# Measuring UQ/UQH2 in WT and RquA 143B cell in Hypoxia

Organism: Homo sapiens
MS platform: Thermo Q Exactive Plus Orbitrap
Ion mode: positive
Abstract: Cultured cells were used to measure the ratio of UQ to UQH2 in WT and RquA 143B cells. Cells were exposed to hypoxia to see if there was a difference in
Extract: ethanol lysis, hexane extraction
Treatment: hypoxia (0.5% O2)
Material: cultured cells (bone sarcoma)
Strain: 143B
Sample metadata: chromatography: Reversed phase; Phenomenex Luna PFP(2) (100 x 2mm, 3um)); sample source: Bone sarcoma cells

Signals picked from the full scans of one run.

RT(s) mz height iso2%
285 788.875 3.5e4 -
285 842.601 5.4e4 -
285 860.714 3.7e4 -
285 880.690 4.1e4 -
285 640.641 9.5e4 -
285 627.627 7.4e4 -
285 704.564 6.0e4 -
285 658.649 4.9e4 -
285 801.652 4.3e4 -
285 653.641 4.1e4 -
286 699.545 5.6e4 -
286 638.634 3.4e4 -
286 616.637 1.3e5 -
286 652.643 6.3e4 -
286 606.616 3.8e4 -
286 627.489 9.7e4 -
286 667.482 3.7e4 -
286 738.540 8.8e4 -
286 751.523 6.4e4 -
287 731.483 8.4e4 -
287 674.621 4.5e4 -
287 846.659 3.9e4 -
287 920.684 4.7e4 -
287 750.512 1.1e5 -
287 639.575 3.4e4 -
287 833.574 5.3e4 -
288 603.610 6.6e4 -
288 611.604 8.6e4 -
288 642.654 5.8e4 -
288 890.687 3.4e4 -
289 624.620 5.6e4 -
289 682.608 3.9e4 -
289 643.632 3.8e4 -
289 644.610 4.1e4 -
289 660.625 1.2e5 -
289 642.641 8.2e4 -
289 663.363 5.4e4 -
289 606.631 4.1e4 -
289 846.660 3.5e4 -
290 998.288 1.4e5 -
290 643.643 3.5e4 -
291 606.620 3.5e4 -
292 639.661 9.0e4 -
292 629.637 8.0e4 -
292 640.655 6.9e4 -
292 865.682 4.6e4 -
292 640.647 4.7e4 -
292 609.601 1.1e5 -
292 835.675 1.0e5 -
292 841.744 8.3e4 -
292 709.387 4.3e4 -
292 879.703 3.4e4 -
292 842.590 4.4e4 -
293 849.681 8.8e4 -
293 691.544 8.3e4 -
293 918.685 4.2e4 -
293 605.532 1.7e5 -
293 844.678 1.2e5 -
293 646.534 7.6e4 -
293 660.668 5.4e4 -
293 902.652 4.4e4 -
293 854.704 4.3e4 -
293 864.657 1.3e5 -
293 640.591 9.0e4 -
293 865.656 6.7e4 -
293 662.649 3.9e4 -
293 607.552 3.9e4 -
293 711.396 3.6e4 -
293 864.670 1.2e5 -
293 828.683 8.3e4 -
293 750.637 8.1e4 -
293 693.560 6.5e4 -
293 890.681 5.9e4 -
293 878.700 5.3e4 -
293 920.705 5.0e4 -
293 624.614 4.7e4 -
293 867.668 4.5e4 -
293 647.237 4.4e4 -
293 847.649 4.4e4 -
293 868.687 4.4e4 -
293 838.626 1.6e5 -
293 832.564 7.4e4 -
293 896.711 6.4e4 -
293 777.663 5.6e4 -
293 760.468 5.0e4 -
293 888.647 4.0e4 -
293 788.498 3.5e4 -
293 705.593 1.5e5 -
293 852.688 1.5e5 -
293 704.576 1.1e5 -
293 826.690 7.4e4 -
293 730.558 5.6e4 -
293 831.555 4.6e4 -
293 893.683 4.1e4 -
293 764.635 4.0e4 -
294 876.677 3.9e4 -
294 722.599 7.4e4 -
294 866.669 7.3e4 -
294 658.612 6.6e4 -
294 741.541 5.5e4 -
294 833.594 3.8e4 -
294 872.708 3.7e4 -
294 858.601 3.4e4 -
294 764.526 1.7e5 -
294 743.568 1.0e5 -
294 839.632 7.9e4 -
294 635.639 5.5e4 -
294 741.552 5.3e4 -
294 646.634 4.3e4 -
294 888.661 3.7e4 -
294 833.569 4.2e4 -
294 601.615 6.8e4 -
295 696.625 1.2e5 -
295 630.405 5.5e4 -
295 688.590 4.1e4 -
295 740.535 6.4e4 -
295 687.590 8.7e4 -
295 750.538 4.0e4 -
295 697.635 5.4e4 -
295 750.630 4.2e4 -
295 751.549 3.6e4 -
296 730.567 3.8e4 -
296 631.538 3.8e4 -
296 656.635 1.5e5 -
296 727.581 6.8e4 -
296 611.617 1.2e5 -
296 835.221 4.2e4 -
297 834.223 4.3e4 -
297 654.639 4.4e4 -
297 639.656 5.7e4 -
298 813.597 9.9e4 -
298 730.554 3.6e4 -
299 668.657 6.1e4 -
300 601.607 3.8e4 -
300 646.615 5.2e4 -
300 602.613 5.1e4 -
300 658.651 7.4e4 -
300 602.602 7.1e4 -
300 862.619 4.0e4 -
301 698.560 7.4e4 27
302 679.575 4.0e4 -
302 702.542 3.5e4 -
302 669.536 4.0e4 -
303 701.549 4.1e4 -
303 642.658 8.2e4 -
303 849.691 4.7e4 -
303 730.554 4.0e4 -
304 673.632 9.8e4 -
304 611.606 1.1e5 -
304 608.571 5.8e4 -
305 609.582 9.3e4 -
305 751.557 8.3e4 -
305 738.523 3.6e4 -
305 725.546 6.1e4 -
305 757.554 4.1e4 -
305 647.624 6.4e4 -
305 849.678 5.1e4 -
305 628.622 1.6e5 -
305 874.664 1.1e5 40
305 801.645 5.8e4 -
305 861.675 4.9e4 -
305 730.547 4.5e4 -
305 741.551 4.1e4 -
305 854.707 3.9e4 -
305 897.721 3.6e4 -
305 852.689 1.6e5 -
305 846.653 4.6e4 -
305 617.636 4.4e4 -
305 611.523 3.6e4 -
305 833.572 3.5e4 -
306 646.614 1.7e5 -
306 660.624 8.0e4 -
306 846.643 4.7e4 -
306 840.661 3.5e4 -
306 892.696 5.2e4 -
306 717.560 3.5e4 -
306 853.689 1.0e5 -
306 605.610 7.3e4 -
306 704.574 6.4e4 -
306 606.545 4.5e4 -
306 805.585 4.2e4 -
306 872.707 3.4e4 -
306 776.653 1.3e5 -
306 800.643 1.2e5 -
306 862.630 6.6e4 -
306 842.604 4.7e4 -
306 750.643 4.7e4 -
306 896.717 3.7e4 -
306 813.619 1.2e5 -
306 728.519 1.2e5 -
306 740.549 7.3e4 -
306 612.026 7.0e4 -
306 722.511 6.6e4 -
306 826.564 3.8e4 -
306 893.699 3.6e4 -
306 817.639 4.4e4 -
307 835.590 1.0e5 -
307 602.621 6.1e4 -
308 835.609 7.9e4 -
308 776.632 7.7e4 -
308 849.695 4.3e4 -
309 621.634 4.4e4 -
309 826.546 4.0e4 -
309 847.659 3.6e4 -
309 835.615 6.9e4 -
309 617.575 1.1e5 -
309 605.621 7.5e4 -
309 722.511 6.1e4 -
310 666.688 1.2e5 13
310 643.659 3.4e4 -
310 709.520 3.7e4 -
310 788.904 3.4e4 -
310 665.663 4.2e4 -
310 680.668 3.6e4 -
311 664.658 8.5e4 -
311 844.689 4.3e4 -
311 942.748 4.9e4 -
311 800.624 6.9e4 -
311 641.648 4.5e4 -
312 727.568 1.2e5 -
312 728.558 9.6e4 -
312 689.199 9.1e4 -
313 729.536 3.7e4 -
313 780.565 1.3e5 -
313 730.570 3.8e4 -
313 800.635 8.2e4 -
313 743.568 5.0e4 -
313 693.558 3.7e4 -
313 776.632 8.1e4 -
313 844.687 5.0e4 -
313 632.416 4.0e4 -
314 835.593 9.3e4 -
314 852.695 4.9e4 -
314 650.873 4.0e4 -
314 890.682 4.0e4 -
314 688.601 1.2e5 -
314 726.597 6.5e4 -
314 695.699 3.4e4 -
315 650.418 3.6e4 -
315 617.641 4.5e4 -
315 776.656 8.1e4 -
315 866.682 7.2e4 -
316 730.574 3.6e4 -
316 620.635 1.1e5 -
316 632.467 3.9e4 -
316 896.883 3.5e4 -
316 628.376 6.7e4 -
316 890.678 3.7e4 -
317 800.642 8.4e4 -
317 656.645 3.8e4 -
317 603.530 3.7e4 -
317 846.661 3.4e4 -
318 606.632 5.3e4 -
318 776.632 7.8e4 -
318 826.547 4.4e4 -
318 693.562 3.6e4 -
320 636.642 4.5e4 -
320 844.694 3.7e4 -
320 678.675 1.4e5 -
320 624.616 4.1e4 -
320 698.615 4.9e4 -
320 679.680 7.0e4 -
321 603.529 4.0e4 -
321 826.547 4.5e4 -
321 704.573 9.1e4 -
321 892.686 3.9e4 -
321 608.572 3.4e4 -
321 616.633 1.7e5 -
321 617.646 5.8e4 -
322 865.703 4.1e4 -
323 878.705 1.1e5 -
323 880.715 3.6e4 -
323 675.650 4.2e4 -
324 655.665 3.6e4 -
324 805.587 3.6e4 -
325 665.663 1.6e5 -
325 686.644 6.6e4 13
325 826.574 3.4e4 -
325 730.566 4.1e4 -
325 647.654 1.4e5 -
325 648.649 9.3e4 -
326 622.653 1.2e5 -
326 666.674 5.3e4 -
326 866.717 1.1e5 -
326 887.702 4.1e4 -
327 603.529 3.9e4 -
327 600.457 4.5e4 -
327 620.638 3.6e4 -
328 776.656 8.9e4 -
328 826.574 3.7e4 -
328 602.623 8.2e4 -
328 845.695 5.6e4 -
328 608.571 4.5e4 -
328 704.579 3.8e4 -
328 826.548 4.3e4 -
328 872.734 3.4e4 -
331 638.654 4.7e4 -
331 791.646 4.0e4 -
332 791.624 4.4e4 -
332 606.615 4.0e4 -
332 704.566 3.9e4 -
332 662.678 9.9e4 -
333 776.632 7.6e4 -
333 621.632 4.5e4 -
333 826.545 3.7e4 -
333 892.685 3.5e4 -
333 801.647 3.4e4 -
333 638.659 5.0e4 -
334 622.634 3.5e4 -
335 704.581 4.1e4 -
336 709.521 3.4e4 -
337 700.660 9.7e4 -
337 680.684 5.4e4 -
337 701.660 5.3e4 -
337 644.501 4.3e4 -
338 870.683 1.5e5 -
338 849.031 4.4e4 -
338 848.962 3.9e4 -
338 890.678 3.7e4 -
338 848.422 3.8e4 -
338 871.687 1.1e5 -
338 886.645 9.4e4 40
338 656.503 6.6e4 29
338 848.353 5.5e4 -
338 698.552 4.9e4 -
338 826.574 4.0e4 -
338 643.663 3.6e4 -
339 646.639 4.4e4 -
339 602.611 5.6e4 -
339 865.675 4.2e4 -
339 872.687 4.1e4 -
339 896.889 3.7e4 -
339 861.674 3.6e4 -
340 892.690 3.6e4 -
340 603.530 4.4e4 -
341 826.548 4.2e4 -
341 638.657 4.7e4 -
341 826.573 3.6e4 -
341 646.649 3.6e4 -
341 606.617 4.2e4 -
341 704.580 4.8e4 -
342 844.686 4.5e4 -
342 605.542 4.1e4 -
342 602.613 4.8e4 -
342 870.711 3.7e4 -
343 890.680 5.4e4 -
343 602.620 4.7e4 -
343 891.702 5.1e4 -
343 776.655 8.3e4 -
344 865.670 3.7e4 -
344 704.568 3.7e4 -
344 693.564 3.8e4 -
344 892.553 1.3e5 -
344 602.611 5.1e4 -
344 638.646 3.9e4 -
344 866.666 3.6e4 -
344 776.630 8.2e4 -
344 803.677 4.9e4 -
344 791.627 4.2e4 -
345 893.556 8.0e4 30
345 646.650 3.5e4 -
346 704.581 4.5e4 -
346 763.217 7.4e4 -
346 709.547 6.0e4 18
346 826.546 4.8e4 -
347 840.546 5.0e4 -
347 801.646 3.9e4 -
348 840.554 7.4e4 -
348 825.666 4.2e4 -
348 846.654 4.0e4 -
350 776.657 7.6e4 -
350 870.726 4.3e4 -
350 840.539 5.4e4 -
351 892.697 3.8e4 -
351 680.692 5.5e4 -
351 846.659 3.7e4 -
351 602.621 6.2e4 -
351 606.618 5.1e4 -
351 646.648 3.6e4 -
351 638.653 4.2e4 -
352 825.670 3.7e4 -
352 723.510 9.6e4 -
352 865.681 4.8e4 -
352 610.516 7.1e4 -
353 638.645 3.6e4 -
353 862.642 4.1e4 -
353 724.513 4.1e4 -
354 864.679 1.0e5 -
354 880.719 6.3e4 27
354 730.552 3.4e4 -
356 800.624 7.0e4 -
357 844.687 4.5e4 -
357 708.525 5.7e4 -
357 638.650 3.9e4 -
357 602.622 5.4e4 -
358 922.783 7.0e4 -
358 927.740 4.7e4 -
359 704.582 3.4e4 -
359 923.788 5.5e4 -
359 736.561 4.7e4 -
